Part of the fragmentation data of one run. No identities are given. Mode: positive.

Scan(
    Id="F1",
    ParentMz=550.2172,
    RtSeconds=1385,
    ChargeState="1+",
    peakList=[(220.9940, 23), (222.0551, 35), (223.1310, 28), (225.0040, 26), (239.0680, 26), (240.1260, 36), (241.1560, 22), (299.1880, 22), (356.8760, 41), (372.1090, 30), (384.6620, 100), (385.0980, 72), (426.7841, 62), (468.8130, 37)]
)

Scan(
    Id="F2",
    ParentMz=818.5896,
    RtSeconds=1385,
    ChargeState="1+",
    peakList=[(86.0681, 19), (162.9290, 20), (184.1371, 100), (635.5681, 8), (759.4720, 36)]
)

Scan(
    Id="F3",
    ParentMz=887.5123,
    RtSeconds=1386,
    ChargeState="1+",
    peakList=[(86.0340, 10), (95.1231, 8), (146.8770, 18), (339.1450, 10), (340.3281, 12), (341.2220, 12), (597.5480, 10), (619.4990, 100), (626.4481, 8), (627.2800, 9), (627.6630, 21), (743.4711, 63), (802.4301, 18), (802.7921, 14)]
)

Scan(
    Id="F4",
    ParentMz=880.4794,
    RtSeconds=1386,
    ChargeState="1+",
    peakList=[(184.0860, 100), (267.8411, 10), (268.2230, 19), (283.9641, 27), (426.1770, 24), (490.1261, 17), (507.2480, 12), (532.2050, 15), (546.3600, 12), (562.1900, 20), (601.6381, 15), (602.5560, 16), (603.7100, 74), (697.5020, 22)]
)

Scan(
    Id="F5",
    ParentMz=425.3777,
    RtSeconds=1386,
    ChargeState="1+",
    peakList=[(56.9520, 51), (68.9270, 41), (80.9871, 65), (83.0160, 42), (85.0061, 63), (95.0070, 66), (101.0340, 69), (109.1330, 81), (188.0680, 58), (228.9970, 89), (230.1840, 47), (270.9890, 40), (326.2701, 45), (408.3801, 100)]
)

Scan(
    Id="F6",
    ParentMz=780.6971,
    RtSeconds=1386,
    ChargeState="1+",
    peakList=[(100.8650, 7), (106.9170, 14), (126.1280, 12), (127.9330, 18), (183.1660, 100), (185.8840, 7), (313.2770, 12), (478.3980, 21), (496.4410, 44), (524.3720, 19), (542.3870, 4), (597.4771, 11)]
)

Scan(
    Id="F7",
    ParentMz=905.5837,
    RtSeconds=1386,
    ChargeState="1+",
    peakList=[(184.1761, 44), (287.0180, 100), (308.0060, 22), (308.3750, 9), (339.2260, 10), (461.2570, 9), (500.3250, 9), (527.5830, 13), (601.2600, 9), (626.5291, 15), (627.7180, 12), (641.5320, 10), (654.1550, 9), (797.2730, 11)]
)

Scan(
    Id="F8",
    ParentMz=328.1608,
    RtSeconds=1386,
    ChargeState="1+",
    peakList=[(56.9401, 11), (69.0681, 5), (70.9960, 6), (73.0350, 9), (83.0680, 5), (90.9731, 5), (98.9540, 16), (111.0950, 6), (221.0150, 80), (224.9951, 42), (227.1610, 5), (234.0121, 7), (238.1640, 4), (239.0320, 100)]
)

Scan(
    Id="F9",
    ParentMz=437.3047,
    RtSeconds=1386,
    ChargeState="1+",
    peakList=[(57.0270, 59), (68.9490, 15), (71.0420, 12), (80.9690, 11), (97.1030, 13), (109.0690, 11), (123.1411, 16), (210.1900, 11), (225.0131, 11), (325.1780, 22), (359.1301, 11), (377.3101, 100), (381.2191, 97), (419.3091, 22)]
)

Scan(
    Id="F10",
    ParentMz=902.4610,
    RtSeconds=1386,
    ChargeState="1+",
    peakList=[(80.9760, 6), (83.0780, 4), (119.0780, 5), (306.0620, 34), (339.3711, 50), (393.3590, 5), (625.5900, 100), (633.5591, 6)]
)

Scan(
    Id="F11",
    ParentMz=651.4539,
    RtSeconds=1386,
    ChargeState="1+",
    peakList=[(68.9730, 8), (80.9980, 9), (83.0451, 7), (91.0070, 6), (92.9980, 8), (95.0550, 12), (107.0820, 6), (109.0001, 6), (184.0361, 63), (184.9541, 17), (483.1190, 8), (539.2950, 100), (539.8260, 7), (595.4771, 33)]
)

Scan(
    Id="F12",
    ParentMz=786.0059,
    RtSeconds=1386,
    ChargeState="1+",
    peakList=[(81.0150, 7), (184.1160, 100), (185.0990, 30), (186.0350, 23), (187.0170, 6), (187.9890, 7), (264.1190, 5), (265.3160, 4), (280.2240, 4), (559.8890, 6), (562.2850, 4), (628.5580, 6)]
)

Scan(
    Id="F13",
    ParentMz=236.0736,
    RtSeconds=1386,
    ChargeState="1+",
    peakList=[(56.9100, 40), (57.9280, 11), (77.0300, 11), (95.0590, 41), (102.0121, 6), (104.0151, 7), (105.1150, 9), (123.1470, 4), (135.0400, 5), (141.0260, 57), (159.0661, 4), (178.9660, 11), (180.0180, 40), (219.0290, 100)]
)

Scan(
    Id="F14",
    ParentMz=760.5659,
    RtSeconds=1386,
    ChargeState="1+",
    peakList=[(86.0860, 6), (184.0621, 100), (185.0820, 20), (186.0161, 19), (186.9930, 4)]
)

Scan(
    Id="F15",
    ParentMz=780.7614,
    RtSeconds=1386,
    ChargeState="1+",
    peakList=[(88.0200, 72), (95.8650, 26), (98.1090, 20), (100.1170, 49), (104.9870, 38), (106.9470, 30), (125.8490, 100), (127.8630, 41), (185.8880, 12), (313.2680, 27), (478.3990, 49), (496.3890, 99), (524.3900, 46), (597.5770, 26)]
)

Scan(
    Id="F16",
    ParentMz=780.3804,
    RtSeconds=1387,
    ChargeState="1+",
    peakList=[(98.0170, 8), (183.8490, 100), (478.3831, 7), (496.4160, 14), (524.3860, 6)]
)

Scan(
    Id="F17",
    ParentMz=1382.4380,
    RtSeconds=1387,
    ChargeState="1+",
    peakList=[(490.7450, 36), (504.7631, 36), (518.8050, 29), (532.7950, 100), (533.7500, 33), (574.0890, 32), (574.8020, 46), (588.7101, 41), (589.7230, 32), (591.9510, 34), (616.8671, 85), (648.8400, 42), (675.9620, 36), (698.7760, 34)]
)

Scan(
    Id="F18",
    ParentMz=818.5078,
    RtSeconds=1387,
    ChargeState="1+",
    peakList=[(86.0551, 31), (162.8620, 19), (164.8611, 10), (183.9951, 100), (184.9900, 25), (186.0220, 10), (281.0890, 5), (637.4631, 23), (761.4531, 61)]
)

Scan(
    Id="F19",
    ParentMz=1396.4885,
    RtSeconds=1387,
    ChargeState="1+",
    peakList=[(463.7240, 18), (490.7980, 18), (547.8750, 25), (575.6880, 22), (589.7811, 30), (591.0390, 23), (617.0020, 73), (617.9540, 65), (648.9210, 56), (649.8881, 46), (674.8571, 18), (676.0280, 100), (677.0101, 50), (799.9771, 19)]
)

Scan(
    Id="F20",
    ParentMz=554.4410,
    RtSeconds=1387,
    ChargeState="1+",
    peakList=[(80.9730, 34), (84.9410, 78), (96.8600, 38), (111.1000, 62), (123.0371, 39), (125.1110, 48), (223.0650, 70), (241.0031, 46), (253.2080, 100), (340.3380, 62), (355.2820, 55), (498.5840, 28), (501.3491, 30), (536.5281, 41)]
)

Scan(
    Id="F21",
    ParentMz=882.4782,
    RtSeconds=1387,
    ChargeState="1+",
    peakList=[(86.0690, 27), (180.9571, 13), (184.0551, 69), (243.0560, 18), (244.0310, 17), (283.0720, 100), (283.8870, 19), (286.7080, 14), (287.9410, 26), (478.3170, 69), (479.1871, 23), (524.2521, 46), (525.3150, 27), (602.5731, 29)]
)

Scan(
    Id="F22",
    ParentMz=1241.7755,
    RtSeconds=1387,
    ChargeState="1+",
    peakList=[(85.9671, 36), (146.8920, 14), (342.1260, 15), (504.3701, 18), (524.3510, 22), (525.4291, 48), (526.3200, 18), (585.8720, 18), (597.6821, 33), (598.4070, 14), (619.5870, 100), (646.6550, 19), (743.2790, 15), (854.6690, 19)]
)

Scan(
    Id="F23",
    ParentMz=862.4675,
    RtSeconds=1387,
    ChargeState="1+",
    peakList=[(85.9781, 14), (95.0250, 8), (104.0410, 9), (183.9840, 8), (268.0000, 11), (294.0550, 6), (426.3080, 9), (478.3160, 10), (487.2630, 7), (490.2591, 14), (532.2070, 6), (546.2930, 7), (601.5950, 12), (602.6121, 100)]
)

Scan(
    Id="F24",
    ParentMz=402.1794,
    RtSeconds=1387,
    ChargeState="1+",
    peakList=[(98.9991, 100), (100.0080, 25), (149.0210, 27), (171.1070, 27), (220.9980, 31), (222.0670, 50), (225.1170, 73), (226.0311, 86), (239.0090, 37), (240.0470, 67), (254.9680, 34), (295.0291, 25), (296.1510, 75), (300.1260, 26)]
)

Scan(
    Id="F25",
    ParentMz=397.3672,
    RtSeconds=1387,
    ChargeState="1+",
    peakList=[(56.9411, 28), (64.9501, 5), (67.0370, 100), (71.0520, 21), (83.0380, 7), (89.0940, 4), (94.9940, 32), (113.0001, 86), (119.1230, 10), (121.0770, 5), (131.1550, 15), (205.0831, 6), (355.8460, 6), (379.3800, 9)]
)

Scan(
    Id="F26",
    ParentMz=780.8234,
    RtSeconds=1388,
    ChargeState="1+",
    peakList=[(96.0220, 15), (98.0780, 45), (99.0010, 23), (106.8820, 22), (124.9800, 13), (127.9230, 30), (182.9040, 100), (185.8400, 11), (313.3311, 20), (478.3871, 37), (496.3960, 76), (524.4250, 33), (542.3391, 9), (597.5081, 19)]
)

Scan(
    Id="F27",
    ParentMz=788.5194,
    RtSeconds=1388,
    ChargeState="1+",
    peakList=[(184.0771, 100), (185.0300, 5), (310.3370, 11), (647.5840, 11)]
)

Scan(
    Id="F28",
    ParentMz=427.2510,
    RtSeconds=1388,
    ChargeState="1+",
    peakList=[(57.0020, 9), (71.1001, 14), (139.1490, 29), (185.0771, 29), (203.1640, 100), (229.0280, 12), (265.0891, 5), (281.0530, 5), (297.0490, 6)]
)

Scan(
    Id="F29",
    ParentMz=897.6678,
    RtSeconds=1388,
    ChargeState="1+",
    peakList=[(93.1040, 12), (119.0070, 12), (183.9750, 100), (226.2251, 19), (300.9560, 23), (325.0901, 19), (511.0861, 19), (511.4830, 13), (628.4401, 18), (637.4340, 43), (646.4860, 18), (712.3390, 16), (757.4750, 12), (773.0201, 12)]
)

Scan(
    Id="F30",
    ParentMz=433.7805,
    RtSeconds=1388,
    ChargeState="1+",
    peakList=[(57.0550, 8), (74.9910, 8), (98.9601, 100), (102.1050, 24), (123.0490, 23), (144.9460, 6), (155.9840, 6), (202.0831, 57), (210.8630, 39), (213.0321, 14), (284.0691, 8), (285.2090, 13), (312.8300, 7), (334.7500, 53)]
)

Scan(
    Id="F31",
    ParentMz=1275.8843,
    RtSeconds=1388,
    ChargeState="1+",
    peakList=[(124.9720, 7), (184.0880, 100), (478.6920, 6), (496.2761, 23), (497.1900, 6), (740.1970, 5), (780.4610, 8), (820.7230, 4)]
)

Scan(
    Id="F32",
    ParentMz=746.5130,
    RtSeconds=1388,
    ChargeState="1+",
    peakList=[(80.9900, 10), (94.9730, 17), (97.1060, 14), (147.0081, 32), (184.0851, 100), (241.2770, 11), (359.0750, 24), (361.2730, 43), (388.2131, 18), (600.4820, 11), (621.5620, 10), (622.1910, 12), (622.5450, 77), (622.9180, 11)]
)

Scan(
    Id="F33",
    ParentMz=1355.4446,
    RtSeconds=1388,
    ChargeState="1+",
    peakList=[(462.7241, 68), (463.7000, 93), (491.7390, 49), (505.9510, 47), (521.8080, 65), (524.1270, 64), (546.8310, 78), (547.8140, 63), (574.9130, 99), (576.0060, 64), (588.9490, 100), (589.8101, 79), (617.8190, 47), (676.9500, 51)]
)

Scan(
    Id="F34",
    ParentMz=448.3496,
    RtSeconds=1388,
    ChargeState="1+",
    peakList=[(56.9580, 19), (69.0330, 10), (70.9411, 19), (85.0820, 12), (99.0360, 14), (133.0091, 9), (148.9560, 100), (149.9420, 46), (165.0490, 21), (166.9651, 11), (199.2410, 17), (359.6590, 10), (361.9190, 22), (430.4980, 23)]
)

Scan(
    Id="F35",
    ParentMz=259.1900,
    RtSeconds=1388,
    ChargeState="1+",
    peakList=[(54.9270, 39), (56.9090, 62), (68.9440, 44), (99.1240, 43), (101.0690, 87), (111.0670, 45), (119.1270, 34), (123.0230, 100), (129.0241, 58), (163.1980, 36), (175.0150, 70), (213.1760, 34), (217.0700, 37), (241.0941, 40)]
)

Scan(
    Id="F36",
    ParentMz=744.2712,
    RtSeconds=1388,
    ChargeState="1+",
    peakList=[(69.0181, 7), (83.1001, 8), (97.0750, 8), (146.9241, 24), (184.0180, 7), (240.2590, 43), (266.2951, 5), (490.0440, 29), (533.8710, 5), (598.5690, 9), (620.5250, 100), (700.3340, 21)]
)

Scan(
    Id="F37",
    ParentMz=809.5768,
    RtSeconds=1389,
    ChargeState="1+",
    peakList=[(184.0231, 100), (185.0140, 28), (186.0300, 16)]
)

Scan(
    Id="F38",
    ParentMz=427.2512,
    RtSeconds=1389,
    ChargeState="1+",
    peakList=[(139.1510, 28), (140.1120, 17), (185.1631, 30), (186.0981, 19), (203.1290, 100), (204.1051, 61), (229.0081, 44), (229.9861, 37), (266.0591, 18), (280.1190, 15), (281.1100, 14), (282.1160, 21), (297.1080, 14), (298.1021, 23)]
)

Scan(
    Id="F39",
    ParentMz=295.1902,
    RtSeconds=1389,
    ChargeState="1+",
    peakList=[(56.9520, 8), (73.0380, 24), (91.0991, 24), (225.0081, 100), (226.9241, 15)]
)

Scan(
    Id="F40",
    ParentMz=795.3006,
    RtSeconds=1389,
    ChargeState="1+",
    peakList=[(86.0570, 5), (162.9591, 9), (184.0811, 100), (185.0690, 14), (226.1151, 9), (700.2140, 4), (736.5640, 8), (744.2451, 13)]
)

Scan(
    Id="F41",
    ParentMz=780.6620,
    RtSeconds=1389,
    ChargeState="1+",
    peakList=[(86.9180, 29), (87.9490, 15), (105.0820, 4), (184.0460, 100)]
)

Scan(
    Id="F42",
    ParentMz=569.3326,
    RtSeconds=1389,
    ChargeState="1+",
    peakList=[(240.9430, 7), (254.9420, 13), (323.0780, 45), (325.0780, 7), (337.1050, 14), (339.0960, 19), (405.1731, 87), (407.1941, 20), (419.2180, 8), (421.2490, 15), (457.3350, 30), (487.2411, 52), (489.2840, 26), (513.3740, 100)]
)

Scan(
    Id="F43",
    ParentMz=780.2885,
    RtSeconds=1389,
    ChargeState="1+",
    peakList=[(86.9940, 100), (88.0810, 55), (313.2761, 5), (478.3311, 9), (496.4260, 21), (524.3560, 10), (597.5570, 9)]
)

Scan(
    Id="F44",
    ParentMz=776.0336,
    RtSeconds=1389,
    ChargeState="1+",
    peakList=[(97.1070, 10), (184.0690, 14), (384.4510, 10), (426.7881, 31), (468.8550, 28), (475.9791, 100), (510.7841, 49), (520.0160, 94), (542.8870, 19), (578.9561, 16), (591.8500, 9), (605.9880, 15), (716.0180, 26), (758.3220, 14)]
)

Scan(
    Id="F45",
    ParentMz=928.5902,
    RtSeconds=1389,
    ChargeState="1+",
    peakList=[(103.9820, 30), (184.0470, 34), (305.8721, 71), (306.2130, 30), (342.8721, 13), (357.2740, 16), (535.2220, 14), (601.3810, 11), (643.4020, 11), (651.2870, 33), (651.6570, 100), (659.4700, 38), (826.3170, 20), (928.5930, 29)]
)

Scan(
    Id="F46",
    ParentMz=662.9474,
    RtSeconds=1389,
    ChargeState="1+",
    peakList=[(414.7760, 46), (415.2790, 16), (429.8150, 15), (456.7720, 45), (457.1530, 16), (471.9610, 39), (485.7701, 15), (498.5510, 17), (499.0110, 51), (513.6690, 100), (527.7980, 15), (540.8340, 80), (580.7130, 17), (622.9340, 100)]
)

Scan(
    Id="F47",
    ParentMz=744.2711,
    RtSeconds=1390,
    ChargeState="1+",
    peakList=[(146.9660, 33), (184.0780, 40), (241.2850, 30), (490.0721, 15), (490.9650, 13), (512.6940, 8), (539.8790, 11), (599.4990, 11), (619.5161, 9), (620.4001, 7), (621.5250, 100), (622.0560, 7), (701.1000, 18), (701.5121, 9)]
)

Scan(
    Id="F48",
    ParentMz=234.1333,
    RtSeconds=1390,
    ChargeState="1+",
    peakList=[(54.9570, 15), (56.9250, 9), (83.0800, 17), (88.9841, 10), (100.9960, 13), (111.0260, 53), (129.0200, 11), (146.9920, 12), (154.9881, 83), (173.0390, 85), (199.0360, 13), (206.0340, 8), (217.0860, 100), (234.1370, 94)]
)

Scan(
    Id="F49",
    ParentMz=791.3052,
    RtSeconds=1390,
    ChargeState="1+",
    peakList=[(86.0200, 8), (184.0401, 100), (185.0860, 14), (292.3101, 11), (310.2440, 7), (774.2940, 7)]
)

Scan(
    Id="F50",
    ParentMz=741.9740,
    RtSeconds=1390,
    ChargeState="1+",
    peakList=[(68.9720, 19), (83.0721, 21), (97.1100, 23), (240.2360, 100), (412.8611, 17), (469.7770, 26), (490.1160, 85), (496.8751, 17), (511.8360, 31), (533.9780, 17), (538.9670, 26), (620.5991, 59), (621.1570, 21), (700.2670, 56)]
)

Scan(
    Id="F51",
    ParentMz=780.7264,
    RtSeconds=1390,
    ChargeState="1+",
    peakList=[(87.8710, 13), (104.8970, 5), (126.0360, 10), (183.9320, 100), (496.3630, 6)]
)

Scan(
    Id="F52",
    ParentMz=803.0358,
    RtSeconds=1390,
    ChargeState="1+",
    peakList=[(86.1010, 9), (146.9500, 18), (598.4901, 6), (619.5031, 13), (620.5130, 100), (744.5750, 27)]
)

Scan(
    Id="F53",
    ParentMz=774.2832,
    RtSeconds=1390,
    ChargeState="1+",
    peakList=[(184.0830, 100), (184.9990, 15), (294.2700, 12), (384.6771, 15), (426.8220, 14), (468.8141, 12), (476.0410, 87), (510.9080, 27), (519.9960, 53), (542.8950, 12), (578.8911, 10), (593.4760, 36), (606.0331, 13), (717.5140, 16)]
)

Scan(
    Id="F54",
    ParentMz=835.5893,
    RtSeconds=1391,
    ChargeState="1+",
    peakList=[(81.0090, 6), (86.0611, 6), (95.0670, 7), (109.0710, 7), (184.0410, 89), (185.1480, 16), (186.0940, 6), (575.5931, 100), (652.4850, 5)]
)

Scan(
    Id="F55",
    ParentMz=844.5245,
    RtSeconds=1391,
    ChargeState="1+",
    peakList=[(86.0820, 11), (162.9550, 8), (184.0340, 31), (252.2251, 10), (264.2130, 100), (282.3091, 7), (502.5310, 8), (504.5051, 10), (520.5911, 24), (661.4821, 14), (785.4850, 25)]
)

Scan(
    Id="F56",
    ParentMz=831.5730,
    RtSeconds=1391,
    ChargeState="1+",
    peakList=[(184.0381, 100), (185.0350, 11), (648.5120, 13), (772.5540, 5)]
)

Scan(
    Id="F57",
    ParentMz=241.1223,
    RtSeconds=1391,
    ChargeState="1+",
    peakList=[(54.9690, 4), (56.9901, 100), (68.9890, 9), (83.0910, 7), (97.0410, 4), (157.0040, 4), (185.1110, 13), (223.2100, 5)]
)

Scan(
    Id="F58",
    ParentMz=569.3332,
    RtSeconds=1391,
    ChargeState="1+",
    peakList=[(323.0570, 31), (324.0551, 47), (338.0680, 16), (339.0960, 13), (340.0520, 18), (405.1940, 42), (406.1970, 100), (407.1400, 12), (408.1660, 23), (422.1360, 19), (458.3380, 17), (488.2290, 78), (490.2280, 40), (514.3700, 69)]
)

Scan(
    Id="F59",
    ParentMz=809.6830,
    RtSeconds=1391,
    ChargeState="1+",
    peakList=[(86.0780, 6), (184.0260, 100), (185.0860, 32), (186.0800, 22)]
)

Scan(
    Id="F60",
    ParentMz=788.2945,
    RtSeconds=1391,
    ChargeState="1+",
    peakList=[(86.0390, 6), (109.1400, 4), (184.1120, 100), (267.2590, 26), (310.2450, 19), (647.6700, 8)]
)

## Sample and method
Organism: Homo sapiens
Mass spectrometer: Orbitrap Eclipse
Preparation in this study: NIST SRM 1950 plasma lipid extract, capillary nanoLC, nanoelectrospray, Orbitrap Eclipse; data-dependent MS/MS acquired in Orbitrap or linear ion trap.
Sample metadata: method: MS/MS in quadrupole linear ion trap; material: plasma (NIST SRM 1950 reference material)
Title: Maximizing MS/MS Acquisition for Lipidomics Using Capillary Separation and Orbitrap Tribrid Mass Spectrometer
